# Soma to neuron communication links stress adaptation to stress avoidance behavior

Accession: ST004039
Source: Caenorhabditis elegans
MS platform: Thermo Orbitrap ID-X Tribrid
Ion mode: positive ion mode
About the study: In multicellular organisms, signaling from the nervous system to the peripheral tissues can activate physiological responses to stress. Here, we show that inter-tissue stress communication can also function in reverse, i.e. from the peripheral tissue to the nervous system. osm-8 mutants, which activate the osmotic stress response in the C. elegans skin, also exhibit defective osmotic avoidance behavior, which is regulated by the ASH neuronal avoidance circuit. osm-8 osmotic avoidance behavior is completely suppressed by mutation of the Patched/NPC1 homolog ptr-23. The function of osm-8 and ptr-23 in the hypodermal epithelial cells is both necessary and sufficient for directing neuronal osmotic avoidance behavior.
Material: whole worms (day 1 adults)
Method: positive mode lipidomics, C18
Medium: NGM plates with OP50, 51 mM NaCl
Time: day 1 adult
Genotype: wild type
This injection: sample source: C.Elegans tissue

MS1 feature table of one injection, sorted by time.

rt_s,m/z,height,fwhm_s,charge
1126,621.5815,4.3e5,8,1
1126,638.6092,3.2e5,8,1
1126,822.6604,1.6e5,24,1
1128,670.5978,1.1e6,6,1
1128,756.6708,9.2e5,6,-
1128,784.7021,6.5e5,6,-
1128,816.6474,6.4e5,8,1
1128,784.6449,5.4e5,12,1
1128,720.6471,4.5e5,6,-
1128,812.6763,1.9e5,12,-
1129,713.5688,1.1e6,8,1
1129,1030.7830,8.4e5,6,1
1129,749.6395,6.7e5,8,1
1129,654.6031,2.7e5,18,-
1129,936.7632,2.1e5,8,1
1131,682.5978,1.6e6,8,1
1131,778.6916,1.3e6,8,1
1131,792.7072,5.7e5,11,1
1131,1004.7675,3.9e5,6,-
1131,875.7527,3.0e5,65,-
1131,938.7798,2.7e5,8,-
1131,752.6764,2.1e5,6,-
1131,842.6630,1.7e5,11,-
1131,656.5824,1.7e5,5,-
1132,768.7224,1.5e6,6,1
1132,739.6711,7.3e5,5,1
1132,860.6758,6.9e5,6,1
1132,681.6190,2.7e5,6,-
1134,598.5767,1.6e6,6,-
1134,581.5501,1.4e6,6,-
1134,626.6081,1.4e6,6,1
1134,668.6553,9.0e5,8,1
1134,624.5922,2.7e5,5,-
1134,880.7594,1.8e5,29,-
1135,638.6443,6.3e5,6,-
1135,904.7594,5.2e5,14,1
1137,886.6914,1.4e6,8,1
1137,724.6450,9.5e5,8,-
1137,914.7218,4.7e5,6,-
1138,772.6444,3.6e5,14,1
1140,650.6446,1.4e6,6,1
1140,762.6606,1.3e6,6,1
1140,662.6444,9.8e5,6,1
1140,804.7073,4.4e5,6,1
1140,739.5842,2.8e5,9,-
1140,775.6560,2.2e5,9,-
1140,930.7749,2.1e5,38,-
1141,990.7540,1.6e6,6,1
1141,798.6604,7.0e5,12,1
1141,967.6784,4.9e5,6,-
1141,848.6759,3.8e5,14,1
1141,830.6631,3.8e5,11,1
1141,912.7646,3.7e5,24,1
1141,478.3009,2.6e5,212,-
1141,1032.7995,2.2e5,12,-
1141,648.6285,2.0e5,8,-
1141,893.7633,1.9e5,27,-
1143,825.6861,1.4e6,6,1
1143,792.7071,1.3e6,8,1
1143,700.6236,1.2e6,8,1
1143,712.6809,1.0e6,6,-
1143,1018.7829,9.6e5,6,1
1143,912.7069,7.6e5,11,1
1143,727.5844,6.3e5,8,-
1143,806.7230,5.3e5,6,-
1143,728.6549,5.2e5,6,-
1143,838.6817,4.3e5,6,1
1143,378.2485,2.1e5,178,-
1143,1006.7835,1.6e5,14,1
1143,358.2223,1.6e5,76,-
1144,609.5815,1.5e6,6,1
1144,761.6478,4.6e5,20,-
1144,725.7488,4.5e5,6,-
1144,352.2329,3.1e5,157,-
1144,668.6186,2.5e5,12,1
1144,339.2892,2.4e5,8,-
1144,872.7331,2.1e5,8,1
1146,725.6486,9.6e5,8,-
1146,766.6915,7.6e5,6,1
1146,688.6235,7.4e5,6,1
1146,918.7749,7.1e5,18,1
1146,716.6549,4.2e5,6,-
1146,701.5686,4.0e5,8,1
1146,794.6081,3.4e5,5,-
1146,780.7068,3.2e5,6,1
1146,892.7591,3.1e5,30,-
1146,330.1911,1.6e5,227,-
1147,874.6915,1.1e6,14,1
1147,642.6029,5.0e5,6,1
1147,768.7065,3.4e5,6,-
1149,812.6545,1.9e6,8,1
1149,702.6367,1.2e6,6,1
1149,864.7649,8.7e5,11,1
1149,628.5874,7.6e5,6,-
1149,725.7127,6.9e5,6,-
1149,767.7594,5.7e5,5,1
1149,836.6757,3.3e5,15,1
1149,781.7750,3.2e5,6,-
1149,840.6857,2.7e5,9,-
1149,788.6759,2.6e5,20,-
1149,922.7490,1.8e5,12,-
1150,674.6444,1.1e6,6,1
1150,760.6445,8.7e5,20,-
1150,702.6755,6.0e5,6,-
1150,744.7227,4.4e5,6,-
1150,683.6755,4.0e5,6,-
1150,632.6334,4.0e5,5,-
1150,737.7491,3.9e5,6,-
1150,684.6135,3.7e5,12,1
1150,810.6595,3.0e5,9,1
1150,652.6240,2.5e5,12,-
1152,596.5974,2.5e5,6,-
1153,862.6914,8.2e5,15,1
1153,856.6786,7.9e5,6,1
1153,782.6444,4.2e5,6,-
1153,925.7683,1.8e5,73,-
1155,792.7073,9.5e5,8,1
1155,727.5844,6.4e5,8,1
1155,834.7180,2.4e5,65,1
1155,887.7520,2.2e5,76,-
1155,764.6571,1.8e5,6,-
1156,967.7562,6.0e5,8,1
1156,906.7748,5.6e5,23,1
1156,943.6782,2.1e5,6,-
1156,979.7505,1.8e5,8,-
1158,652.6599,4.0e5,6,-
1158,944.7908,2.5e5,20,-
1158,935.8099,1.6e5,18,-
1160,738.6607,1.4e6,8,1
1160,776.6764,7.6e5,9,-
1160,780.7070,4.4e5,14,1
1160,676.6235,3.8e5,8,-
1160,715.5855,3.1e5,6,-
1160,466.3008,1.9e5,186,-
1160,818.7198,1.7e5,40,1
1161,755.6654,1.5e6,6,1
1161,719.5945,1.3e6,6,1
1161,798.7330,1.0e6,6,1
1161,992.7696,7.7e5,9,1
1161,698.6315,5.8e5,6,-
1161,684.6134,4.1e5,6,-
1161,812.6762,4.1e5,9,1
1161,920.7903,4.0e5,32,1
1161,770.7015,3.8e5,6,-
1161,726.6603,2.9e5,6,-
1161,891.7262,1.7e5,12,-
1163,824.6760,8.6e5,6,1
1163,676.6599,8.2e5,6,1
1163,862.7487,7.4e5,12,1
1163,886.7490,3.8e5,30,-
1163,852.7072,2.6e5,11,1
1163,945.7956,1.7e5,24,-
1164,928.7959,9.6e5,11,1
1164,926.7226,9.2e5,6,1
1164,1008.7987,6.5e5,8,1
1164,928.7359,6.1e5,9,1
1164,793.7104,5.2e5,6,-
1164,940.7959,3.8e5,14,-
1164,982.7825,3.0e5,12,1
1164,938.7796,2.8e5,23,1
1164,895.7357,2.0e5,11,-
1166,662.6445,1.3e6,9,1
1166,700.6598,7.2e5,6,1
1166,848.7330,4.4e5,27,1
1166,746.7379,3.6e5,6,-
1166,360.2380,3.1e5,225,-
1166,770.7385,2.8e5,9,-
1166,728.6903,2.5e5,9,-
1166,474.3422,2.3e5,35,-
1166,645.6175,2.3e5,6,-
1166,870.6941,2.2e5,8,-
1166,546.3634,1.6e5,68,-
1166,342.2274,1.6e5,88,-
1167,896.7485,2.0e6,6,1
1167,868.7171,1.4e6,6,1
1167,850.6913,8.0e5,14,1
1167,732.7222,7.6e5,8,1
1167,786.6603,6.3e5,26,1
1167,915.7833,5.4e5,11,-
1167,462.3060,4.5e5,167,1
1167,855.7062,4.0e5,8,-
1167,690.6762,3.9e5,9,1
1167,450.3059,3.7e5,164,-
1167,866.7007,3.2e5,6,1
1167,374.2536,2.8e5,212,-
1167,386.2899,2.0e5,53,-
1167,436.2903,1.7e5,29,-
1167,482.2958,1.7e5,149,-
1169,652.6599,1.2e6,8,1
1169,1032.7983,1.0e6,8,1
1169,664.6239,7.9e5,6,1
1169,692.6548,3.1e5,6,-
1169,734.7012,2.4e5,6,-
1172,664.6602,1.7e6,11,1
1172,932.7903,5.8e5,18,1
1172,844.6781,5.4e5,8,1
1172,696.6865,3.5e5,15,-
1172,751.7646,3.0e5,9,-
1172,960.8218,2.1e5,20,1
1173,774.6603,9.5e5,26,1
1173,702.6392,2.9e5,9,-
1173,908.7903,2.1e5,21,1
1175,748.6444,1.9e6,6,1
1175,813.6796,9.0e5,8,-
1175,741.6000,7.5e5,8,1
1175,698.6288,6.3e5,6,1
1175,850.7488,5.9e5,12,-
1175,970.8429,2.6e5,36,-
1175,822.7177,2.4e5,12,1
1175,909.7507,1.9e5,9,-
1176,760.7173,1.4e6,6,1
1176,806.7229,1.4e6,8,1
1176,650.6444,1.3e6,6,1
1176,878.7804,1.1e6,11,-
1176,720.7226,9.0e5,6,-
1176,673.6128,4.4e5,6,-
1176,919.6777,2.5e5,14,-
1176,944.7629,1.6e5,12,-
1178,752.6762,1.8e6,9,1
1178,718.6707,1.7e6,8,1
1178,888.7644,1.3e6,12,1
1178,794.7229,7.9e5,8,1
1178,797.7569,5.4e5,6,-
1178,731.6653,5.2e5,6,-
1178,729.6000,4.2e5,8,1
1178,768.7059,2.1e5,6,-
1179,800.6757,1.8e6,14,1
1179,852.7644,4.2e5,11,1
1179,464.3732,4.0e5,149,-
1179,684.6132,2.5e5,11,-
1179,393.2908,1.9e5,227,-
1179,971.8455,1.9e5,36,-
1181,968.7685,1.9e6,8,1
1181,996.7982,8.2e5,11,1
1181,900.7645,6.8e5,12,1
1181,945.6940,5.2e5,8,-
1181,1083.9040,2.4e5,11,-
1181,609.5814,2.1e5,11,-
1181,654.6396,2.1e5,11,-
1181,910.7499,1.9e5,46,-
1181,1024.8297,1.6e5,8,-
1182,659.6333,1.5e6,6,1
1182,717.6863,1.3e6,6,1
1182,681.6150,8.4e5,6,-
1182,858.6939,7.7e5,8,1
1182,926.7800,5.5e5,21,1
1182,865.7676,5.3e5,17,-
1182,946.8067,4.7e5,15,1
1182,874.7489,4.1e5,62,-
1182,626.6080,3.3e5,11,-
1182,522.3271,2.1e5,207,-
1184,679.6790,4.4e5,9,-
1184,934.8058,3.9e5,18,1
1184,950.7804,1.8e5,11,-
1185,892.7958,1.9e6,11,1
1185,866.7802,7.9e5,8,1
1185,832.7386,7.0e5,8,1
1185,767.6153,4.7e5,9,-
1185,652.6238,4.3e5,9,-
1185,722.7020,2.2e5,6,-
1185,490.3009,1.6e5,216,-
1187,876.7645,1.2e6,33,1
1187,666.6759,1.1e6,8,1
1187,1016.8033,9.4e5,6,1
1187,907.6777,9.0e5,6,1
1187,712.6447,8.9e5,8,1
1187,994.7854,7.0e5,9,1
1187,972.7997,5.8e5,6,1
1187,460.3631,3.6e5,215,-
1187,1022.8142,2.8e5,12,1
1187,955.8145,2.7e5,26,-
1187,973.8608,2.6e5,47,-
1188,838.6913,1.9e6,8,1
1188,716.6548,1.8e6,11,1
1188,1010.8140,1.2e6,8,1
1188,808.7385,7.6e5,9,1
1188,942.8109,6.8e5,17,1
1188,744.6863,6.7e5,9,-
1188,786.7330,6.5e5,11,1
1188,767.6949,6.3e5,8,-
1188,1097.9190,4.1e5,9,1
1188,952.7955,2.5e5,38,1
1188,743.6155,2.2e5,17,-
1188,757.6816,2.0e5,9,-
1188,430.3161,2.0e5,90,-
1188,1112.9386,1.9e5,20,-
1188,820.7028,1.9e5,20,-
1190,706.6707,1.6e6,8,1
1190,748.7173,1.5e6,8,1
1190,702.6756,9.9e5,9,1
1190,984.7983,8.1e5,6,1
1190,879.7833,7.2e5,9,-
1190,762.7326,5.9e5,8,1
1190,772.7536,5.3e5,8,1
1190,661.6125,5.2e5,8,1
1190,708.7224,5.1e5,8,-
1190,940.7959,4.5e5,23,1
1190,730.7068,3.3e5,6,-
1190,704.6549,3.1e5,14,-
1190,683.5944,2.8e5,6,-
1190,786.7691,2.5e5,8,1
1190,962.8368,2.0e5,21,-
1190,895.6776,1.8e5,14,-
1191,755.6153,9.5e5,8,1
1191,279.1590,6.6e5,321,-
1191,924.7646,2.9e5,73,-
1191,948.8215,2.9e5,9,1
1193,914.7803,8.1e5,42,-
1193,921.6933,3.2e5,8,1
1193,920.7557,2.1e5,14,-
1193,819.6466,1.6e5,8,-
1194,890.7801,1.6e6,29,1
1194,846.7539,1.3e6,8,-
1194,880.7950,7.5e5,9,1
1194,956.8272,6.7e5,11,1
1194,781.6310,5.0e5,6,1
1194,984.8587,3.0e5,12,1
1194,483.4082,1.8e5,61,-
1194,998.8723,1.8e5,29,-
1194,705.6583,1.8e5,12,-
1194,968.8275,1.7e5,52,-
1196,946.8424,9.1e5,18,1
1196,624.6283,3.5e5,11,1
1196,836.7330,3.2e5,27,1
1196,1085.9183,2.8e5,12,1
1196,882.7404,2.4e5,9,-
1196,857.6624,1.8e5,11,-
1198,998.8152,1.8e6,8,1
1198,954.7541,1.5e6,6,1
1198,812.7486,1.3e6,5,-
1198,726.6606,1.3e6,8,1
1198,649.6128,1.3e6,6,-
1198,750.7329,1.2e6,5,-
1198,933.6933,9.8e5,8,1
1198,388.2692,4.2e5,186,-
1198,908.7606,3.4e5,11,-
1198,883.6776,3.1e5,8,1
1198,873.7730,2.5e5,21,-
1198,796.7385,2.5e5,6,-
1199,640.6236,7.0e5,6,-
1199,866.7791,6.7e5,9,1
1199,710.7019,5.4e5,8,1
1199,809.7417,4.6e5,9,1
1199,1018.8167,2.3e5,21,1
1199,448.3267,2.2e5,41,-
1199,807.6469,1.7e5,12,-
1199,844.7253,1.7e5,12,-
1201,692.6911,2.0e6,9,1
1201,647.6334,1.9e6,8,1
1201,769.6310,5.5e5,11,1
1201,718.7062,3.1e5,12,-
1201,669.6152,2.9e5,6,-
1201,728.6909,2.6e5,12,-
1201,376.2691,2.4e5,120,-
1201,960.8215,1.8e5,11,-
1202,690.6754,1.6e6,8,1
1202,748.7184,1.1e6,6,-
1202,760.7537,6.2e5,9,1
1202,695.6640,5.4e5,9,-
1202,446.3110,3.7e5,90,-
1202,851.7519,3.5e5,9,-
1202,845.6617,3.4e5,6,-
1202,824.7335,2.4e5,14,-
1202,775.7725,2.3e5,8,-
1202,681.6944,1.8e5,8,-
1204,932.8268,1.8e6,11,1
1204,972.8575,4.2e5,35,-
1204,870.7428,3.2e5,8,-
1204,434.3109,2.8e5,67,-
1204,476.3215,2.6e5,104,-
1204,257.1681,2.5e5,105,-
1205,846.7541,2.0e6,6,1
1205,916.7956,1.5e6,23,1
1205,1012.8320,1.2e6,8,1
1205,944.8267,9.8e5,20,1
1205,1026.8477,8.0e5,6,-
1205,947.7096,7.3e5,6,-
1205,1024.8295,6.6e5,6,1
1205,960.8580,5.7e5,27,1
1205,983.7813,5.6e5,5,-
1205,937.8042,5.4e5,8,-
1205,986.8734,5.0e5,11,1
1205,896.7591,4.8e5,9,-
1205,881.7987,4.5e5,8,-
1205,871.6780,3.4e5,12,1
1205,1125.9508,2.4e5,9,-
1207,788.7487,1.2e6,6,1
1207,802.7642,6.1e5,6,1
1207,934.7760,5.1e5,14,-
1207,909.6934,3.8e5,11,1
1207,996.8007,3.5e5,9,-
1207,416.3004,3.1e5,93,-
1207,759.6964,1.9e5,6,-
1207,416.2640,1.7e5,17,-
1208,822.7542,1.8e6,9,1
1208,654.6394,1.7e6,5,1
1208,724.7173,1.4e6,5,1
1208,666.6393,1.2e6,6,-
1208,637.6126,1.1e6,5,-
1208,746.7019,7.9e5,9,1
